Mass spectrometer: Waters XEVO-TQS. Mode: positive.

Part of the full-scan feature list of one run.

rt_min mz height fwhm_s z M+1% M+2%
0.22 196.893 1.1e7 35 - - -
0.36 177.041 1.4e7 75 - - -
0.36 197.341 1.1e7 22 - - -
0.39 56.129 2.2e7 12 - - -
0.39 120.493 2.2e7 14 - - -
0.39 55.745 2.0e7 10 - - -
0.39 138.489 1.7e7 10 - - -
0.39 56.321 1.7e7 10 - - -
0.39 55.616 1.6e7 10 - - -
0.39 84.821 1.5e7 53 - - -
0.39 133.430 1.3e7 14 - - -
0.39 99.359 1.2e7 41 - - -
0.39 99.999 1.2e7 75 - - -
0.39 156.420 1.2e7 12 - - -
0.39 61.381 1.2e7 8 - - -
0.39 161.607 1.2e7 14 - - -
0.39 125.424 1.2e7 12 - - -
0.39 157.701 1.1e7 27 - - -
0.39 82.067 1.1e7 14 - - -
0.39 99.807 1.1e7 14 - - -
0.39 154.883 1.0e7 18 - - -
0.39 115.242 1.0e7 27 - - -
0.42 60.612 2.2e7 14 - - -
0.42 55.937 2.1e7 12 - - -
0.42 56.193 1.9e7 14 - - -
0.42 55.681 1.9e7 10 - - -
0.42 60.420 1.5e7 10 - - -
0.42 74.190 1.5e7 33 - - -
0.42 74.062 1.4e7 20 - - -
0.42 60.484 1.4e7 8 - - -
0.42 85.333 1.3e7 12 - - -
0.42 116.458 1.3e7 12 - - -
0.42 171.405 1.3e7 29 - - -
0.42 170.893 1.2e7 61 - - -
0.42 59.331 1.2e7 8 - - -
0.42 133.301 1.2e7 73 - - -
0.42 83.412 1.2e7 10 - - -
0.42 158.405 1.2e7 73 - - -
0.42 130.484 1.2e7 14 - - -
0.42 157.637 1.2e7 61 - - -
0.42 74.254 1.1e7 10 - - -
0.42 174.223 1.1e7 16 - - -
0.42 160.134 1.1e7 57 - - -
0.42 145.918 1.1e7 20 - - -
0.42 173.967 1.1e7 22 - - -
0.42 144.316 1.0e7 29 - - -
0.42 159.942 1.0e7 31 - - -
0.42 83.604 1.0e7 22 - - -
0.46 60.548 2.2e7 37 - - -
0.46 55.873 2.1e7 12 - - -
0.46 59.523 1.8e7 14 - - -
0.46 56.257 1.7e7 14 - - -
0.46 74.126 1.5e7 16 - - -
0.46 133.365 1.4e7 63 - - -
0.46 73.998 1.4e7 12 - - -
0.46 171.085 1.3e7 73 - - -
0.46 72.012 1.2e7 14 - - -
0.46 71.884 1.2e7 16 - - -
0.46 147.198 1.2e7 75 - - -
0.46 114.921 1.1e7 22 - - -
0.46 160.262 1.1e7 33 - - -
0.46 115.306 1.0e7 22 - - -
0.46 146.238 9.9e6 22 - - -
0.49 72.076 1.5e7 14 - - -
0.49 118.252 1.3e7 35 - - -
0.49 158.341 1.3e7 71 - - -
0.49 154.179 1.2e7 35 - - -
0.49 59.459 1.1e7 10 - - -
0.53 160.070 1.4e7 27 - - -
0.59 219.049 8.8e6 10 - - -
0.59 176.656 7.4e6 8 - - -
0.66 219.113 9.3e6 10 - - -
0.73 121.198 1.3e7 51 - - -
0.76 56.129 2.0e7 20 - - -
0.76 61.381 1.5e7 10 - - -
0.76 55.616 1.5e7 10 - - -
0.76 146.942 1.3e7 77 - - -
0.76 138.553 1.3e7 10 - - -
0.76 145.533 1.2e7 12 - - -
0.76 162.632 1.2e7 43 - - -
0.76 128.819 1.1e7 51 - - -
0.76 139.257 1.1e7 47 - - -
0.76 72.012 1.1e7 10 - - -
0.76 74.318 1.1e7 10 - - -
0.76 146.814 1.1e7 53 - - -
0.76 126.897 1.1e7 18 - - -
0.76 74.254 1.0e7 10 - - -
0.76 160.391 1.0e7 12 - - -
0.76 177.425 1.0e7 55 - - -
0.76 219.241 1.0e7 31 - - -
0.76 130.676 9.9e6 31 - - -
0.76 143.804 9.1e6 24 - - -
0.80 55.873 2.0e7 16 - - -
0.80 55.681 1.8e7 10 - - -
0.80 116.458 1.4e7 8 - - -
0.80 137.272 1.3e7 20 - - -
0.80 163.272 1.3e7 75 - - -
0.80 97.438 1.3e7 12 - - -
0.80 126.449 1.2e7 10 - - -
0.80 161.607 1.2e7 10 - - -
0.80 128.498 1.2e7 10 - - -
0.80 71.820 1.2e7 16 - - -
0.80 115.050 1.1e7 53 - - -
0.80 130.484 1.1e7 31 - - -
0.80 116.394 1.1e7 12 - - -
0.80 116.202 1.0e7 31 - - -
0.80 142.331 1.0e7 27 - - -
0.80 155.075 1.0e7 35 - - -
0.80 124.848 9.9e6 16 - - -
0.80 137.016 9.9e6 18 - - -
0.80 87.959 9.4e6 18 - - -
0.80 171.341 9.4e6 35 - - -
0.80 174.159 9.2e6 16 - - -
0.83 55.745 2.1e7 10 - - -
0.83 60.484 1.9e7 10 - - -
0.83 56.257 1.7e7 10 - - -
0.83 111.527 1.5e7 12 - - -
0.83 56.321 1.5e7 8 - - -
0.83 59.459 1.4e7 8 - - -
0.83 84.373 1.4e7 10 - - -
0.83 133.430 1.4e7 10 - - -
0.83 87.511 1.3e7 10 - - -
0.83 85.269 1.3e7 22 - - -
0.83 83.348 1.3e7 35 - - -
0.83 85.333 1.2e7 12 - - -
0.83 114.025 1.2e7 29 - - -
0.83 132.725 1.2e7 53 - - -
0.83 115.178 1.1e7 16 - - -
0.83 72.076 1.1e7 14 - - -
0.83 88.087 1.1e7 31 - - -
0.83 109.222 1.1e7 41 - - -
0.83 121.262 1.0e7 16 - - -
0.83 109.094 1.0e7 33 - - -
0.83 146.750 9.7e6 14 - - -
0.83 59.267 9.6e6 8 - - -
0.83 126.833 9.4e6 29 - - -
0.83 122.094 9.2e6 16 - - -
0.83 197.277 9.1e6 31 - - -
0.87 179.538 1.6e7 35 - - -
0.87 73.805 1.3e7 33 - - -
0.87 119.404 1.2e7 10 - - -
0.87 73.998 1.1e7 12 - - -
0.87 117.931 1.1e7 39 - - -
0.87 88.023 1.1e7 14 - - -
0.87 143.932 1.1e7 31 - - -
0.87 137.400 1.0e7 10 - - -
0.87 145.853 1.0e7 27 - - -
0.87 144.252 1.0e7 16 - - -
0.87 139.706 1.0e7 31 - - -
0.87 144.060 9.5e6 20 - - -
0.87 161.992 9.1e6 18 - - -
1.10 95.132 1.0e7 18 - - -
1.14 55.745 1.8e7 10 - - -
1.14 60.420 1.8e7 10 - - -
1.14 111.527 1.5e7 14 - - -
1.14 59.459 1.4e7 10 - - -
1.14 117.611 1.2e7 14 - - -
1.14 147.070 1.2e7 43 - - -
1.14 96.413 1.2e7 14 - - -
1.14 126.449 1.1e7 12 - - -
1.14 142.203 1.1e7 29 - - -
1.14 157.701 1.0e7 31 - - -
1.14 116.266 1.0e7 16 - - -
1.14 162.568 9.3e6 18 - - -
1.14 58.947 9.2e6 8 - - -
1.14 88.215 9.1e6 12 - - -
1.14 103.138 8.7e6 24 - - -
1.17 60.548 2.1e7 14 - - -
1.17 55.809 2.1e7 14 - - -
1.17 60.484 1.8e7 10 - - -
1.17 56.257 1.5e7 10 - - -
1.17 61.381 1.5e7 10 - - -
1.17 74.062 1.4e7 37 - - -
1.17 99.359 1.3e7 14 - - -
1.17 55.616 1.3e7 8 - - -
1.17 112.040 1.2e7 27 - - -
1.17 55.552 1.1e7 8 - - -
1.17 73.869 1.1e7 12 - - -
1.17 95.580 1.1e7 27 - - -
1.17 142.908 1.1e7 65 - - -
1.17 121.134 1.1e7 41 - - -
1.17 171.149 1.1e7 33 - - -
1.17 121.005 1.0e7 45 - - -
1.17 138.873 1.0e7 16 - - -
1.17 159.942 9.8e6 18 - - -
1.17 115.306 9.5e6 22 - - -
1.17 145.918 9.2e6 31 - - -
1.17 114.281 8.9e6 18 - - -
1.17 160.198 8.8e6 16 - - -
1.17 139.321 8.7e6 14 - - -
1.17 103.202 8.7e6 22 - - -
1.17 114.921 8.6e6 22 - - -
1.21 59.523 2.0e7 18 - - -
1.21 120.557 1.7e7 10 - - -
1.21 55.681 1.5e7 12 - - -
1.21 56.321 1.4e7 8 - - -
1.21 161.543 1.4e7 59 - - -
1.21 138.553 1.2e7 16 - - -
1.21 96.477 1.2e7 45 - - -
1.21 120.941 1.2e7 22 - - -
